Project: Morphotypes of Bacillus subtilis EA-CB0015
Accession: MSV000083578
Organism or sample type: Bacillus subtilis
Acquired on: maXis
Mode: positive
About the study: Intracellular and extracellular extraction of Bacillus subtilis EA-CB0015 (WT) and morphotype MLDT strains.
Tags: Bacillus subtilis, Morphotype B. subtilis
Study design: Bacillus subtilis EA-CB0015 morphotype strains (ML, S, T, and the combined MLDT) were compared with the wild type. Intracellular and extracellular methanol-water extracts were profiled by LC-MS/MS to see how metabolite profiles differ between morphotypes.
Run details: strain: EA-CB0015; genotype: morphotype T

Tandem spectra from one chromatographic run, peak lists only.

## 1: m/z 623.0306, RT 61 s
540.0068 (1000), 623.0323 (793), 477.9891 (428), 558.0149 (329), 475.9940 (253), 393.9705 (237), 455.9874 (202), 415.9699 (163), 413.9767 (157), 331.9523 (157)

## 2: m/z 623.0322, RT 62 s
540.0049 (1000), 623.0320 (996), 477.9893 (388), 558.0168 (319), 475.9931 (263), 393.9689 (219), 455.9860 (163), 413.9768 (148), 541.0070 (133), 415.9697 (130)

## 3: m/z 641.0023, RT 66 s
602.0250 (1000), 582.0221 (105), 539.9964 (101), 541.0078 (85), 372.9644 (81), 517.9929 (81), 603.0162 (81), 601.8239 (80), 601.9075 (75), 504.0411 (70)

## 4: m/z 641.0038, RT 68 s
602.0253 (1000), 603.0337 (199), 540.0162 (101), 641.0132 (84), 630.9883 (82), 582.0225 (72), 601.9239 (63), 518.0115 (62), 131.9612 (58), 232.9914 (53)

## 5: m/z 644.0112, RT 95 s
602.0183 (1000), 644.0121 (633), 603.0300 (120), 519.0035 (83), 582.0076 (77), 521.9926 (66), 620.0657 (66), 460.9360 (62), 125.9973 (61), 477.9822 (59)

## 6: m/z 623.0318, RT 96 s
540.0052 (1000), 623.0311 (861), 477.9873 (405), 558.0164 (351), 475.9920 (243), 455.9868 (216), 393.9690 (210), 413.9748 (145), 415.9718 (130), 541.0085 (118)

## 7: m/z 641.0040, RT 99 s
602.0236 (1000), 603.0337 (134), 602.9702 (114), 538.0167 (97), 583.0154 (72), 478.0013 (68), 360.1453 (67), 601.2958 (58), 354.2355 (57), 517.9980 (54)

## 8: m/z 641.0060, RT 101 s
602.0212 (1000), 603.0272 (199), 518.0169 (133), 601.9063 (91), 555.9514 (82), 582.0027 (78), 630.9932 (76), 622.0135 (68), 346.8340 (61), 249.8925 (60)

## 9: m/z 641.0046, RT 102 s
602.0224 (1000), 640.9991 (125), 603.0281 (92), 540.0071 (72), 622.0521 (68), 538.0065 (67), 562.0099 (58), 186.1265 (56), 602.9920 (50), 455.9640 (47)

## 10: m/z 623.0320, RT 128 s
540.0048 (1000), 623.0316 (948), 477.9885 (416), 558.0166 (336), 475.9915 (230), 455.9862 (227), 393.9692 (224), 413.9743 (149), 415.9715 (145), 331.9506 (123)

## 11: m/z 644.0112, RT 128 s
602.0218 (1000), 644.0098 (562), 637.9819 (153), 562.0076 (146), 582.0262 (122), 540.0128 (113), 603.0266 (81), 604.0159 (79), 602.9951 (71), 641.0005 (70)

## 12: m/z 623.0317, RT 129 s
540.0053 (1000), 623.0316 (871), 558.0143 (353), 477.9886 (349), 475.9915 (237), 393.9691 (221), 455.9862 (172), 415.9705 (151), 413.9753 (142), 541.0084 (132)

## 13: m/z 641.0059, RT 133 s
602.0261 (1000), 603.0231 (226), 540.0075 (117), 619.9606 (96), 562.0042 (88), 640.9998 (82), 519.9965 (70), 582.0087 (66), 538.0101 (59), 539.9667 (59)

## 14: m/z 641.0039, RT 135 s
602.0264 (1000), 603.0218 (169), 582.0023 (84), 540.0099 (83), 541.9982 (62), 540.9044 (59), 347.9795 (49), 517.9786 (49), 582.0377 (49), 601.9482 (48)

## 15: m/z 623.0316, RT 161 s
540.0052 (1000), 623.0320 (891), 477.9878 (420), 558.0152 (342), 475.9929 (235), 455.9880 (215), 393.9681 (215), 413.9747 (158), 415.9716 (143), 541.0074 (134)

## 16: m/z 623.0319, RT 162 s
540.0055 (1000), 623.0312 (953), 477.9874 (398), 558.0162 (315), 393.9697 (233), 475.9929 (214), 455.9863 (201), 415.9706 (134), 541.0074 (133), 413.9742 (130)

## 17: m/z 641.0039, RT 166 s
602.0269 (1000), 603.0269 (169), 518.0048 (99), 622.0425 (75), 542.0078 (74), 638.9727 (71), 477.9871 (67), 455.9900 (62), 306.9401 (60), 538.0167 (60)

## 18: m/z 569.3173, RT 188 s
569.3099 (1000), 183.1195 (81), 229.1546 (77), 191.0650 (75), 167.0132 (70), 317.1639 (66), 207.0876 (63), 504.7421 (63), 310.1914 (62), 460.7480 (62)

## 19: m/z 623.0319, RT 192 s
540.0058 (1000), 623.0322 (890), 558.0162 (362), 477.9881 (361), 393.9694 (221), 455.9857 (211), 475.9923 (209), 413.9767 (138), 415.9720 (123), 541.0074 (111)

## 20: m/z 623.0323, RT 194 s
540.0046 (1000), 623.0306 (883), 477.9884 (407), 558.0156 (349), 393.9694 (225), 475.9913 (214), 455.9864 (193), 413.9747 (165), 415.9715 (146), 331.9522 (123)

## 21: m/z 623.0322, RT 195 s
540.0063 (1000), 623.0332 (849), 477.9884 (397), 558.0172 (376), 393.9698 (245), 475.9940 (243), 455.9868 (193), 413.9758 (157), 415.9718 (145), 541.0068 (125)

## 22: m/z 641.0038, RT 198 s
602.0206 (1000), 582.0127 (132), 603.0240 (94), 519.9857 (76), 622.0254 (64), 518.0032 (59), 368.3132 (55), 606.7237 (54), 331.2196 (49), 617.9680 (48)

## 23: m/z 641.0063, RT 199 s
602.0233 (1000), 603.0234 (161), 584.0279 (70), 582.0225 (67), 518.0112 (58), 455.9970 (57), 181.1256 (53), 399.8399 (51), 495.1507 (50), 539.9948 (50)

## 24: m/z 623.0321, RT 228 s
540.0070 (1000), 623.0333 (897), 477.9895 (400), 558.0182 (336), 475.9934 (240), 393.9706 (233), 455.9866 (207), 415.9729 (143), 413.9774 (133), 331.9548 (119)

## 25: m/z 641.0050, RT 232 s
602.0165 (1000), 603.0203 (184), 540.0045 (129), 455.9832 (92), 499.9907 (77), 248.9777 (71), 495.9341 (67), 271.9286 (66), 281.0005 (65), 582.0220 (64)

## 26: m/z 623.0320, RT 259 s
540.0065 (1000), 623.0320 (818), 477.9887 (397), 558.0162 (348), 393.9698 (231), 475.9928 (217), 455.9864 (206), 415.9705 (153), 413.9752 (140), 541.0080 (125)

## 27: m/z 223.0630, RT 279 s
169.0428 (1000), 207.0396 (877), 167.9968 (653), 114.9497 (599), 175.9463 (517), 191.0004 (510), 116.9388 (463), 135.0449 (442), 151.1127 (435), 201.0044 (374)

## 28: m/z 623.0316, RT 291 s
540.0060 (1000), 623.0322 (880), 477.9885 (400), 558.0160 (364), 475.9933 (265), 393.9687 (242), 455.9871 (182), 413.9744 (174), 415.9725 (165), 331.9520 (131)

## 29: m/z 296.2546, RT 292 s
296.2535 (1000), 177.0934 (101), 201.0031 (89), 145.9925 (65), 205.0806 (64), 219.0008 (60), 121.0857 (59), 186.9637 (51), 133.0986 (49)

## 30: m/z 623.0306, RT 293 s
540.0051 (1000), 623.0319 (997), 477.9874 (416), 558.0161 (303), 393.9695 (252), 455.9868 (230), 475.9927 (226), 415.9694 (146), 331.9518 (140), 413.9755 (131)

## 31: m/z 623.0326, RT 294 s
623.0311 (1000), 540.0048 (870), 477.9883 (400), 558.0150 (339), 393.9684 (217), 475.9928 (201), 455.9867 (191), 415.9709 (157), 413.9751 (122), 541.0095 (111)

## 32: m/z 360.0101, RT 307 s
300.2859 (1000), 212.2373 (817), 256.2636 (546), 340.2406 (171), 106.0554 (158), 147.1216 (134), 257.2650 (99), 217.1964 (93), 165.1274 (89), 161.1350 (86)

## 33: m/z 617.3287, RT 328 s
617.3293 (1000), 540.0089 (203), 393.9684 (113), 477.9862 (103), 558.0141 (98), 455.9846 (83), 475.9927 (76), 245.9363 (57), 309.9490 (49), 248.9733 (39)

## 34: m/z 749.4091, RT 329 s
749.4053 (1000), 195.0024 (44), 105.0733 (35), 324.2823 (28), 332.9977 (27), 398.2087 (27), 177.1216 (26), 685.0916 (26), 395.2328 (24), 476.8869 (23)

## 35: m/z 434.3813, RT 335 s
328.3184 (1000), 434.3802 (660), 372.3457 (573), 329.3222 (233), 373.3480 (91), 176.1295 (67), 146.1220 (63), 240.2698 (61), 132.1013 (55), 330.3175 (42)

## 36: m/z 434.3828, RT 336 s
328.3196 (1000), 434.3806 (954), 372.3436 (434), 329.3256 (272), 373.3484 (149), 132.1050 (106), 284.2951 (65), 176.1315 (61), 214.1197 (53), 397.2021 (48)

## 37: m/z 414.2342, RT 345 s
414.2332 (1000), 396.2270 (214), 357.1468 (183), 397.2311 (121), 329.1594 (115), 120.0939 (82), 241.0754 (82), 370.9237 (75), 320.2668 (72), 220.9040 (65)

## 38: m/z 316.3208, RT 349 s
316.3186 (1000), 256.2646 (683), 106.0879 (162), 257.2641 (111), 209.1074 (97), 298.2993 (90), 225.0603 (82), 227.1496 (75), 137.1010 (70), 102.0967 (67)

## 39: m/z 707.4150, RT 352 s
226.1194 (1000), 537.4841 (455), 115.0894 (449), 368.2758 (267), 102.0572 (243), 231.0982 (203), 309.1558 (182), 575.3229 (173), 369.2767 (141), 198.1235 (128)

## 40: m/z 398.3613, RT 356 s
398.3581 (1000), 336.3217 (855), 337.3284 (173), 380.3474 (82), 133.9722 (81), 102.0955 (56), 150.1135 (49), 132.1009 (36)

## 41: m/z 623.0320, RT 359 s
540.0053 (1000), 623.0330 (920), 477.9897 (397), 558.0154 (336), 475.9925 (250), 393.9694 (236), 455.9857 (197), 415.9704 (172), 413.9761 (170), 541.0062 (118)

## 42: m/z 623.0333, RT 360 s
540.0045 (1000), 623.0316 (849), 477.9871 (385), 558.0157 (307), 393.9686 (263), 475.9922 (242), 455.9857 (213), 413.9755 (144), 415.9719 (142), 331.9504 (136)

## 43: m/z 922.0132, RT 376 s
922.0128 (1000), 133.0874 (107), 105.0771 (58), 225.1183 (48), 173.1001 (45), 395.7622 (45), 167.0158 (42), 644.0125 (41), 378.3159 (40), 235.1349 (37)

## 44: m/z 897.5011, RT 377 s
897.4968 (1000), 147.0797 (147), 277.2102 (73), 422.3668 (59), 96.9641 (54), 623.1613 (54), 715.8928 (54), 400.3762 (53), 144.0985 (53), 97.0284 (52)

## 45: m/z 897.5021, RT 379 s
897.5002 (1000), 225.1270 (34), 105.0737 (29), 373.2154 (17), 133.0865 (14), 269.1531 (14), 644.0172 (12), 175.0971 (12), 106.0725 (11), 537.2593 (11)

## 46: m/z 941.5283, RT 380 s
941.5256 (1000), 225.1278 (72), 753.4491 (57), 105.0777 (51), 437.2050 (36), 133.0866 (35), 720.3422 (33), 307.1456 (32), 175.1142 (31), 121.0697 (30)

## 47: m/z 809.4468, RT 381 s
809.4480 (1000), 105.0720 (28), 127.0392 (8), 233.0975 (7), 397.1991 (7), 711.9540 (6), 290.9036 (6), 222.1306 (6), 107.0802 (6), 269.1483 (6)

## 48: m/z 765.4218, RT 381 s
765.4215 (1000), 198.9741 (18), 155.0699 (16), 105.0739 (13), 177.1111 (13), 183.0967 (11), 271.1622 (11), 131.0892 (10), 165.1016 (9), 287.1461 (9)

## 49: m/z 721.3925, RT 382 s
721.3940 (1000), 551.5023 (91), 195.0007 (46), 552.5063 (43), 225.1258 (22), 303.1398 (15), 155.0672 (15), 223.1144 (13), 627.1388 (13), 375.1916 (13)

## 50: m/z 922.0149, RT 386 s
922.0134 (1000), 301.1375 (149), 644.0156 (63), 789.9885 (49), 790.9573 (40), 192.0785 (38), 218.1011 (37), 789.9346 (36), 283.1347 (36), 507.2060 (35)

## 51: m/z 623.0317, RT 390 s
540.0047 (1000), 623.0300 (886), 477.9879 (401), 558.0172 (346), 475.9919 (234), 393.9693 (233), 455.9860 (228), 415.9703 (132), 413.9749 (119), 331.9518 (112)

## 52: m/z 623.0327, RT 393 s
540.0050 (1000), 623.0320 (845), 477.9883 (424), 558.0151 (359), 393.9708 (263), 475.9927 (248), 455.9855 (187), 413.9769 (169), 415.9720 (145), 331.9517 (126)

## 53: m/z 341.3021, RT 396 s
106.0535 (1000), 230.2462 (456), 174.1837 (316), 109.1074 (226), 326.2593 (203), 252.2738 (172), 95.0937 (149), 123.1250 (145), 156.1794 (133), 201.1190 (133)

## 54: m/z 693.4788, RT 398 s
693.4763 (1000), 523.4766 (673), 551.5033 (284), 388.2494 (135), 313.2706 (115), 95.0955 (103), 295.1618 (94), 176.0689 (75), 300.2582 (69), 524.4722 (69)

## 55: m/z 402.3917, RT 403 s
402.3920 (1000), 340.3548 (987), 341.3587 (227), 102.0950 (71), 384.3803 (70)

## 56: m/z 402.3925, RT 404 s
402.3929 (1000), 340.3548 (980), 341.3597 (153), 384.3814 (103), 102.0951 (86), 150.1144 (48)

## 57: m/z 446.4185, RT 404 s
446.4214 (1000), 384.3836 (879), 385.3866 (287), 340.3541 (117), 146.1175 (110), 132.1040 (87), 369.2924 (57), 296.3246 (37), 341.3635 (36)

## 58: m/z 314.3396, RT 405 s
314.3404 (1000), 296.3274 (278), 312.3574 (110), 203.1073 (70), 105.0784 (64), 109.1069 (58), 185.9950 (58), 150.0680 (56), 190.9604 (53), 273.0800 (53)

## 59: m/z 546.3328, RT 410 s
375.1695 (1000), 319.1097 (379), 376.1739 (173), 431.2308 (166), 263.0470 (119), 487.2944 (62), 320.1100 (57), 432.2371 (54)

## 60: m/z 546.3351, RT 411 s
375.1694 (1000), 319.1082 (379), 431.2318 (219), 376.1771 (199), 432.2382 (86), 509.2804 (70), 320.1092 (64), 263.0489 (63), 377.1754 (51)

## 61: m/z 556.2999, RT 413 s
105.0728 (1000), 331.1675 (172), 225.1295 (153), 106.0786 (151), 243.1176 (149), 155.0734 (121), 463.2423 (96), 222.1278 (75), 359.0276 (75), 392.1451 (73)

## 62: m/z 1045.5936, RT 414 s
1045.5905 (1000), 329.1856 (111), 133.0876 (109), 227.1745 (99), 105.0765 (93), 225.1296 (91), 469.3242 (87), 356.2414 (78), 507.2762 (77), 198.9753 (75)

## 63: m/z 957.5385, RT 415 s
957.5307 (1000), 105.0742 (88), 507.2687 (39), 177.1091 (38), 225.1295 (37), 198.9685 (25), 329.1957 (25), 373.2081 (25), 477.2718 (25), 179.1338 (23)

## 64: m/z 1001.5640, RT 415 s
1001.5631 (1000), 133.0891 (95), 329.1821 (70), 105.0748 (55), 330.1837 (44), 402.2439 (30), 259.1708 (29), 131.0866 (25), 435.1824 (24), 287.1553 (24)

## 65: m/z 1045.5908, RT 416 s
1045.5864 (1000), 507.2645 (153), 183.0104 (104), 133.0886 (101), 195.0022 (85), 753.4668 (85), 582.4133 (79), 443.0986 (75), 263.0318 (74), 225.1228 (71)

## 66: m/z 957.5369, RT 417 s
957.5367 (1000), 105.0730 (53), 507.2663 (37), 283.1776 (32), 287.1461 (28), 225.1273 (25), 214.1524 (22), 271.0896 (20), 130.1083 (20), 199.0908 (19)

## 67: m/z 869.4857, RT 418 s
869.4834 (1000), 507.2716 (58), 508.2663 (28), 244.1283 (26), 331.1623 (23), 215.0962 (19), 225.1250 (19), 419.2255 (19), 867.4622 (19), 186.0833 (18)

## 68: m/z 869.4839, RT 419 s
869.4843 (1000), 507.2725 (191), 105.0732 (41), 243.1138 (32), 508.2737 (24), 199.0942 (22), 106.0781 (18), 171.0675 (18), 225.1304 (16), 275.1115 (15)

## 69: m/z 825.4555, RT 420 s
825.4543 (1000), 507.2745 (218), 508.2733 (48), 287.1419 (42), 171.0627 (39), 188.0719 (35), 509.2765 (26), 199.0956 (26), 225.1177 (22), 133.1005 (21)

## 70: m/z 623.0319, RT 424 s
540.0049 (1000), 623.0302 (912), 477.9875 (420), 558.0131 (330), 475.9905 (287), 393.9674 (259), 455.9845 (226), 413.9757 (196), 415.9698 (152), 541.0107 (128)

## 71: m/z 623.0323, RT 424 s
540.0057 (1000), 623.0328 (821), 477.9876 (396), 558.0150 (287), 393.9706 (259), 475.9928 (229), 455.9875 (200), 413.9749 (149), 415.9705 (141), 331.9510 (100)

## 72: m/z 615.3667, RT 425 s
133.1034 (1000), 147.0807 (233), 149.0980 (147), 171.0998 (120), 134.1065 (118), 150.1003 (53), 153.0917 (50)

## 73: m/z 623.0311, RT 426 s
540.0060 (1000), 623.0325 (853), 477.9894 (465), 558.0176 (370), 393.9686 (278), 475.9938 (270), 455.9843 (201), 415.9729 (187), 413.9749 (160), 541.0091 (157)

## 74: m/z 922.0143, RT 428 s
922.0104 (1000), 507.2831 (157), 790.0023 (107), 437.2000 (91), 508.2802 (60), 523.2347 (58), 133.1076 (50), 351.8705 (48), 474.2195 (47), 817.9133 (47)

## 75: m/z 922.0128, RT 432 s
922.0140 (1000), 437.1912 (177), 507.2787 (110), 133.1010 (89), 435.3306 (68), 441.2198 (67), 438.3165 (55), 508.2907 (54), 231.0238 (52), 840.5054 (50)

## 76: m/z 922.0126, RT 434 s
922.0107 (1000), 437.1842 (129), 441.2628 (42), 383.8415 (41), 537.4797 (40), 271.1365 (39), 264.1628 (39), 507.2877 (37), 533.9932 (36), 753.4546 (36)

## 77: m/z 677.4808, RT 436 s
677.4789 (1000), 537.4971 (101), 194.1147 (74), 347.2125 (73), 523.4597 (68), 538.4914 (62), 136.0571 (62), 163.1135 (62), 285.2471 (42), 353.2656 (41)

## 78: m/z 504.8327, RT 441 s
227.1746 (1000), 201.1227 (483), 199.1823 (434), 324.2150 (429), 328.1823 (426), 195.1726 (417), 342.1988 (343), 441.2681 (333), 245.1871 (244), 296.2151 (244)

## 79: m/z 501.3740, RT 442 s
501.3716 (1000), 227.1755 (392), 133.1035 (281), 199.1765 (185), 324.2180 (160), 267.2439 (146), 201.1280 (124), 185.1689 (118), 243.1394 (118), 245.1830 (106)

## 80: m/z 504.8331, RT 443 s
227.1769 (1000), 201.1229 (941), 324.2198 (678), 199.1803 (569), 441.2709 (467), 195.1752 (435), 342.2010 (396), 229.1177 (383), 245.1854 (377), 213.1558 (319)

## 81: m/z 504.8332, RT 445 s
328.1870 (1000), 199.1814 (940), 201.1222 (711), 227.1782 (602), 195.1751 (454), 324.2109 (359), 455.3113 (281), 441.2680 (263), 502.3775 (261), 149.0940 (245)

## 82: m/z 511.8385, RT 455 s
227.1743 (1000), 199.1811 (780), 201.1227 (543), 229.1176 (479), 338.2319 (456), 342.2030 (391), 356.2394 (386), 328.1855 (382), 441.2699 (352), 209.1905 (301)

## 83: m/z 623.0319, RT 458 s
623.0311 (1000), 540.0051 (955), 477.9881 (424), 558.0142 (313), 475.9942 (217), 393.9688 (211), 455.9865 (190), 413.9750 (164), 331.9521 (135), 415.9723 (126)

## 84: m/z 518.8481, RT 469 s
227.1745 (1000), 199.1798 (767), 201.1231 (561), 352.2456 (445), 328.1843 (435), 245.1851 (365), 342.2018 (329), 185.1660 (237), 229.1187 (226), 441.2689 (196)

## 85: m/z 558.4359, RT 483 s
256.2624 (1000), 558.4352 (256), 257.2662 (174), 102.0959 (42)

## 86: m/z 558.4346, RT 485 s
256.2626 (1000), 558.4346 (272), 257.2666 (181)

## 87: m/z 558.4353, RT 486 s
256.2624 (1000), 558.4352 (270), 257.2657 (161)

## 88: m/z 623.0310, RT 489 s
540.0032 (1000), 623.0312 (843), 477.9879 (397), 558.0161 (311), 475.9905 (233), 393.9692 (226), 413.9738 (176), 415.9705 (170), 455.9858 (153), 541.0070 (117)

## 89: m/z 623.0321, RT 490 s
540.0054 (1000), 623.0316 (872), 477.9902 (391), 558.0161 (329), 393.9690 (222), 475.9927 (212), 455.9845 (181), 413.9745 (159), 415.9707 (136), 331.9548 (124)

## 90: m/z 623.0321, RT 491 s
540.0048 (1000), 623.0316 (807), 477.9876 (416), 558.0165 (368), 393.9706 (242), 475.9926 (216), 455.9854 (204), 413.9769 (186), 415.9686 (177), 331.9528 (127)

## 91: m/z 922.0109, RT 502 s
922.0084 (1000), 552.5106 (111), 538.4907 (89), 123.0487 (76), 551.5032 (73), 111.1161 (69), 194.9957 (64), 542.1777 (61), 198.9797 (59), 259.1687 (59)

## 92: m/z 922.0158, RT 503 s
922.0136 (1000), 551.4994 (161), 804.3996 (80), 109.1064 (73), 185.9966 (70), 195.0054 (69), 240.2373 (66), 552.5057 (65), 198.9734 (59), 781.5096 (56)

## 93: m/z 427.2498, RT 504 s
247.0115 (1000), 232.9959 (800), 197.0122 (681), 229.0014 (653), 213.0069 (652), 265.0720 (392), 427.2524 (352), 217.0025 (306), 231.0143 (295), 214.9854 (293)

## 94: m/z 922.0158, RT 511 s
922.0158 (1000), 195.0028 (203), 551.5020 (189), 537.4792 (97), 789.9731 (94), 230.1547 (78), 198.9746 (75), 471.9503 (70), 699.3928 (69), 754.4846 (66)

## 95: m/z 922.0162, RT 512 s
922.0117 (1000), 551.5051 (108), 182.0950 (60), 552.5209 (51), 274.2718 (47), 784.4089 (41), 566.5129 (40), 481.0988 (35), 549.7214 (33), 535.3862 (31)

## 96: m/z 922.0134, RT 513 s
922.0115 (1000), 551.5161 (161), 374.7603 (54), 565.5166 (52), 191.0309 (47), 537.4818 (47), 472.2304 (45), 789.9981 (44), 233.1490 (42), 533.3852 (42)

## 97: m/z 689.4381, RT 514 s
537.4860 (1000), 195.0031 (677), 538.4896 (227), 551.5026 (93), 123.1210 (78), 495.4358 (72), 496.4451 (63), 137.1335 (56), 111.1207 (46), 95.0881 (41)

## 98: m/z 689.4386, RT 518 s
537.4886 (1000), 195.0036 (280), 538.4888 (158), 109.1048 (80), 495.4483 (55), 111.1176 (47), 95.0879 (46), 551.5061 (40)

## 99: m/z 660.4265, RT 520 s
133.1030 (1000), 147.0805 (227), 149.0972 (145), 319.1900 (104), 105.0727 (56), 171.1024 (46), 148.0854 (46), 134.1074 (44), 155.1070 (44), 255.1738 (43)

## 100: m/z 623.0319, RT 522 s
540.0058 (1000), 623.0312 (915), 477.9872 (394), 558.0170 (331), 393.9690 (239), 455.9856 (201), 475.9910 (187), 415.9737 (179), 413.9758 (135), 351.9573 (111)

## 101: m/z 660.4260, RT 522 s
133.1029 (1000), 147.0820 (573), 149.0957 (249), 134.1026 (170), 153.0950 (129), 319.1883 (91), 155.1094 (66), 150.0988 (58), 320.1875 (58), 247.1284 (51)

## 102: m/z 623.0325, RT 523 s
540.0044 (1000), 623.0314 (932), 477.9870 (347), 558.0159 (294), 475.9940 (237), 393.9670 (199), 455.9880 (198), 415.9711 (171), 413.9762 (156), 541.0099 (126)

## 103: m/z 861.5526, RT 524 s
415.1739 (1000), 471.2368 (816), 527.2988 (804), 472.2377 (305), 528.3021 (253), 563.2272 (186), 416.1779 (186), 675.3493 (162), 163.1131 (159), 619.2901 (141)

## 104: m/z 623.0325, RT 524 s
540.0057 (1000), 623.0326 (826), 477.9896 (404), 558.0169 (273), 393.9687 (253), 475.9898 (243), 455.9837 (183), 415.9718 (168), 413.9735 (167), 331.9526 (164)

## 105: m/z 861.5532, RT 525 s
259.1686 (1000), 415.1769 (530), 527.3030 (381), 471.2386 (260), 537.4973 (168), 528.2969 (161), 163.1132 (147), 472.2365 (138), 675.3524 (125), 260.1733 (117)

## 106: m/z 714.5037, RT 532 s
195.0031 (1000), 537.4827 (298), 523.4691 (166), 538.4818 (152), 120.9688 (134), 559.4678 (123), 657.4628 (108), 95.0915 (107), 658.4573 (92), 523.4293 (84)

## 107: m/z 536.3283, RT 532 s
253.0422 (1000), 309.1042 (917), 365.1655 (723), 366.1683 (154), 310.1042 (151), 254.0454 (125), 327.1128 (93), 282.2790 (87), 271.0447 (77), 147.1169 (70)

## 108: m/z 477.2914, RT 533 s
253.0406 (1000), 309.1017 (246), 365.1643 (188), 254.0468 (96), 366.1772 (83), 147.1172 (75), 310.1281 (53), 310.1023 (50), 118.0918 (49), 327.1285 (44)

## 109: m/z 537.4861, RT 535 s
253.0397 (1000), 309.1035 (930), 365.1651 (706), 282.2759 (566), 285.2441 (338), 299.3078 (210), 254.0447 (205), 281.2926 (175), 283.2865 (167), 537.4907 (167)

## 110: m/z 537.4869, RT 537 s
282.2784 (1000), 309.1023 (778), 253.0430 (570), 365.1685 (543), 537.4867 (270), 285.2477 (228), 310.1003 (202), 299.3079 (178), 366.1683 (170), 95.0900 (167)

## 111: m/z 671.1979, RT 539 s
467.1063 (1000), 468.1114 (268), 469.1085 (179), 282.0377 (101), 128.1382 (84), 123.0887 (76), 573.5097 (73), 361.1858 (72), 151.1521 (71), 408.2373 (70)

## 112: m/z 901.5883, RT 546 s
901.5882 (1000), 645.3448 (108), 659.3621 (47), 646.3514 (37), 631.3273 (30), 299.2542 (25), 195.0027 (19), 660.3615 (16), 300.2602 (15), 537.4866 (13)

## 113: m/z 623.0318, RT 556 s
540.0056 (1000), 623.0336 (813), 477.9882 (444), 558.0175 (353), 393.9696 (270), 475.9919 (263), 455.9870 (180), 415.9712 (165), 413.9763 (153), 541.0077 (151)

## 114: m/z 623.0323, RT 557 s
540.0059 (1000), 623.0324 (837), 477.9881 (425), 475.9918 (323), 393.9691 (285), 558.0157 (263), 455.9862 (194), 413.9715 (191), 415.9706 (167), 331.9522 (142)

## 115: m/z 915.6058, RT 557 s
915.6044 (1000), 195.0025 (144), 645.3446 (119), 673.3796 (58), 299.2558 (45), 646.3531 (37), 552.5075 (29), 328.2955 (25), 300.2549 (24), 745.4919 (22)

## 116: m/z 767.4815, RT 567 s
198.9740 (1000), 551.5020 (473), 767.4848 (401), 552.5034 (174), 216.9869 (162), 537.4916 (108), 194.9988 (98), 313.2708 (74), 490.2604 (65), 299.2567 (54)

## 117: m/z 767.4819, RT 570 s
198.9746 (1000), 551.5012 (545), 767.4810 (542), 195.0063 (166), 216.9859 (150), 552.5012 (138), 313.2727 (129), 537.4848 (105), 239.2340 (85), 299.2603 (72)

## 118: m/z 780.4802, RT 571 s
780.4788 (1000), 456.2646 (45), 400.2005 (43), 198.9746 (36), 462.1824 (28), 147.1204 (26), 551.4996 (25), 512.3265 (23), 344.1347 (23), 509.4539 (21)
